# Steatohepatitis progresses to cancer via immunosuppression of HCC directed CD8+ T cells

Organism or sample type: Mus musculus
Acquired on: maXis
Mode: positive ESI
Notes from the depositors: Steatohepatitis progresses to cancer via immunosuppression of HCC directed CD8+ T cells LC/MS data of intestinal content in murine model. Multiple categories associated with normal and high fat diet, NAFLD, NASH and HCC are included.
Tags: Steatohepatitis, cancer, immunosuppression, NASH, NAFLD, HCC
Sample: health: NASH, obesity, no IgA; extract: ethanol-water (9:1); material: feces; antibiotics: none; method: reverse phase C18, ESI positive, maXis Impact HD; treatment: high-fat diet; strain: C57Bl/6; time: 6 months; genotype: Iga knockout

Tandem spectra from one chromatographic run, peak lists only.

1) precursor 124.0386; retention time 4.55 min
'84.9569': 1042
'90.9451': 798
'112.0151': 1042
'113.9637': 1493
'114.9598': 729
'117.9565': 521
'124.0380': 10000

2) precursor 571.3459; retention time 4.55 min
'120.0797': 1862
'123.0794': 964
'131.0885': 1076
'136.0740': 1300
'193.1247': 2489
'213.1653': 1749
'230.1268': 897
'241.0542': 919
'294.1256': 875
'313.2268': 1054
'337.2507': 1099
'352.6839': 1009
'355.2658': 7959
'356.2682': 1951
'373.2760': 10000
'374.2780': 1884
'391.2838': 2197
'427.2121': 1278
'429.2048': 1031
'490.2513': 1076
'505.0726': 1076
'517.9805': 897
'518.2985': 986
'526.5084': 1233
'528.2568': 1323
'552.9075': 986
'564.7719': 875
'571.3381': 964

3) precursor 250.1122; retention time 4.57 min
'102.0532': 738
'106.0252': 1144
'131.0828': 959
'133.1001': 406
'134.0470': 775
'164.9865': 1033
'168.9158': 738
'175.9440': 885
'178.1260': 738
'182.0504': 10000
'183.0488': 1070
'185.1343': 738
'194.0509': 885
'203.1476': 1697
'204.1348': 812
'206.9996': 1144
'208.9579': 406
'219.0693': 812
'223.1529': 738
'229.0782': 1033
'232.1077': 701

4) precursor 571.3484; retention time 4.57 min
'120.0793': 3135
'129.1033': 1940
'131.0843': 2874
'136.0772': 1903
'171.1144': 1791
'185.1285': 1455
'189.1684': 1493
'191.1359': 1604
'199.1491': 2052
'309.1546': 1791
'337.2525': 2388
'355.2593': 8394
'356.2704': 2277
'373.2777': 10000
'374.2749': 3320
'391.2741': 3657
'400.2364': 1791
'418.7401': 1754
'428.1668': 1567
'470.2966': 1829
'512.8051': 1493
'524.3307': 1567
'526.5038': 2537
'549.6252': 1493
'568.3606': 1530
'568.8239': 1642
'569.2687': 2015
'571.3463': 1791

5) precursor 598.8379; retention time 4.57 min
'86.0942': 1055
'114.0499': 697
'120.0807': 2228
'124.8625': 595
'140.1039': 936
'142.1008': 629
'159.0862': 800
'180.1066': 646
'186.0863': 816
'205.1606': 681
'229.0534': 782
'278.0679': 612
'282.0927': 901
'287.1569': 1190
'292.1663': 612
'296.2303': 867
'301.1544': 884
'349.1948': 629
'358.1870': 765
'375.2492': 714
'440.2215': 612
'550.9993': 663
'576.3105': 629
'592.7285': 629
'592.9280': 646
'596.8237': 748
'597.3339': 1293
'598.8425': 10000

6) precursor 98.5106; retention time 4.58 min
'86.0029': 3464
'87.0008': 10000
'95.0103': 1830
'96.0080': 4443

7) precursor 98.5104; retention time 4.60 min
'86.0077': 1477
'87.0018': 10000
'96.0082': 3892

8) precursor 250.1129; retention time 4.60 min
'84.0770': 593
'110.0568': 748
'163.1138': 1237
'163.1507': 748
'165.0214': 1108
'167.0292': 567
'179.0593': 619
'181.0713': 696
'182.0506': 8042
'183.0527': 825
'184.0495': 593
'196.0411': 619
'201.8917': 953
'203.1428': 1237
'231.1397': 619
'233.1179': 670
'250.1156': 10000

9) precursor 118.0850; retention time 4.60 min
'98.9727': 1098
'108.5041': 631
'118.0856': 10000

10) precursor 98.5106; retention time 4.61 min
'87.0029': 3782
'96.0087': 959
'96.5091': 1836
'98.5110': 10000

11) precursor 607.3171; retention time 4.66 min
'86.0952': 1820
'116.9923': 1011
'120.0752': 1213
'121.0833': 1528
'124.0728': 1663
'130.0634': 1146
'155.1213': 854
'164.0714': 1910
'169.1025': 1124
'175.1218': 876
'180.1009': 8384
'181.1043': 1686
'201.1221': 1438
'286.1517': 1304
'301.1588': 1461
'303.1711': 10000
'304.1700': 1798
'347.1538': 1101
'359.0516': 1124
'378.1689': 899
'482.2299': 2922
'483.2247': 2135
'508.2551': 966
'603.7818': 966
'604.1542': 989
'604.2770': 922
'604.6123': 1663
'607.3160': 5483

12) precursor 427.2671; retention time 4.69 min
'95.0857': 492
'98.0620': 607
'116.1460': 541
'132.0733': 508
'139.1193': 557
'171.1144': 1033
'175.1123': 672
'183.0432': 623
'210.9309': 574
'217.1477': 541
'225.1347': 557
'227.1818': 754
'265.2190': 656
'267.1377': 525
'293.1356': 656
'295.1628': 557
'299.1062': 623
'307.0634': 492
'312.2477': 525
'341.0443': 541
'353.2505': 1361
'354.2531': 1115
'371.1957': 607
'371.2534': 1016
'389.2630': 770
'395.2008': 557
'425.2271': 1131
'427.2690': 10000
